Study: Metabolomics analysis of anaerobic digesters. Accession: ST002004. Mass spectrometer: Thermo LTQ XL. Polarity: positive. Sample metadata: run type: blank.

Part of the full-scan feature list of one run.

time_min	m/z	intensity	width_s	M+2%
0.08	88.075	2.8e5	4	-
0.11	325.072	1.5e4	6	-
0.17	252.019	6.2e3	7	-
0.19	210.993	5.6e3	11	-
0.20	123.091	2.0e4	18	-
0.20	166.106	6.9e3	13	-
0.20	540.445	6.5e3	8	-
0.20	82.052	5.7e3	8	-
0.20	269.105	5.7e3	7	-
0.22	114.893	5.7e3	11	-
0.23	80.993	8.3e3	15	-
0.28	553.208	6.9e3	9	-
0.28	354.285	5.3e3	7	-
0.29	88.075	3.0e5	11	-
0.31	164.110	2.2e5	13	-
0.31	81.044	7.9e3	9	-
0.31	286.128	4.9e3	16	-
0.33	325.073	1.8e4	22	-
0.33	391.224	6.5e3	17	-
0.33	95.060	5.8e3	21	-
0.37	88.075	2.7e5	8	-
0.39	111.066	2.7e4	43	-
0.39	152.959	1.8e4	14	-
0.40	59.060	3.7e5	6	-
0.40	104.992	1.6e4	19	-
0.40	96.922	1.2e4	18	-
0.40	165.113	9.8e3	11	-
0.42	95.024	5.0e3	8	-
0.45	286.107	1.7e4	35	-
0.45	286.121	1.6e4	18	-
0.45	567.329	6.9e3	4	-
0.51	64.015	3.7e5	5	-
0.51	553.209	6.5e3	15	-
0.53	104.992	1.7e4	26	-
0.55	427.378	4.9e4	5	-
0.55	165.113	1.1e4	9	-
0.55	485.430	6.0e3	6	-
0.55	465.333	5.3e3	8	-
0.55	444.405	5.1e3	5	-
0.56	371.101	9.3e3	7	-
0.56	89.079	5.8e3	23	-
0.56	149.023	5.7e3	14	-
0.56	554.174	5.6e3	7	-
0.58	325.073	1.4e4	18	-
0.59	286.121	1.6e4	27	-
0.59	267.172	1.1e4	12	-
0.59	315.083	6.5e3	5	-
0.61	277.128	1.3e4	6	-
0.62	368.028	9.2e3	12	-
0.64	249.206	9.5e3	8	-
0.64	350.326	8.5e3	21	-
0.64	226.180	7.3e3	6	-
0.66	286.107	1.5e4	14	-
0.67	88.075	3.0e5	8	-
0.67	235.154	6.6e3	8	-
0.67	112.050	6.2e3	20	-
0.69	228.196	3.7e4	6	-
0.69	394.353	1.2e4	11	-
0.69	380.337	7.0e3	18	-
0.69	286.099	6.2e3	20	-
0.69	286.129	6.0e3	6	-
0.69	571.220	5.8e3	9	-
0.70	83.060	2.6e4	30	-
0.70	255.206	1.2e4	5	-
0.70	194.855	7.8e3	17	-
0.72	207.159	2.9e4	7	-
0.72	224.185	1.0e4	4	-
0.72	439.382	5.2e3	11	-
0.73	424.363	9.8e3	10	-
0.75	377.326	6.3e3	13	-
0.76	397.295	5.4e3	7	-
0.78	164.110	2.1e5	4	-
0.78	502.373	7.2e4	5	-
0.78	482.404	4.2e4	5	-
0.78	496.420	2.3e4	5	-
0.78	146.980	2.0e4	9	-
0.78	523.302	1.2e4	7	-
0.80	251.185	8.2e4	4	-
0.80	143.081	2.7e4	3	-
0.80	273.167	2.3e4	4	-
0.80	468.389	1.8e4	4	-
0.80	268.096	1.2e4	11	-
0.80	503.334	8.4e3	5	-
0.81	287.117	1.6e5	37	-
0.81	284.222	9.8e4	3	-
0.81	546.399	9.2e4	4	-
0.81	590.425	7.4e4	4	-
0.81	526.430	4.9e4	4	-
0.81	193.143	4.7e4	4	-
0.81	512.415	3.3e4	4	-
0.81	556.441	2.5e4	4	-
0.81	244.190	2.4e4	3	-
0.81	114.091	2.1e4	11	-
0.81	567.328	1.6e4	6	-
0.81	540.446	1.5e4	4	-
0.81	166.097	8.2e3	17	-
0.81	81.520	8.1e3	6	-
0.81	269.101	5.8e3	11	-
0.83	302.244	1.7e4	5	-
0.83	272.258	1.6e4	4	-
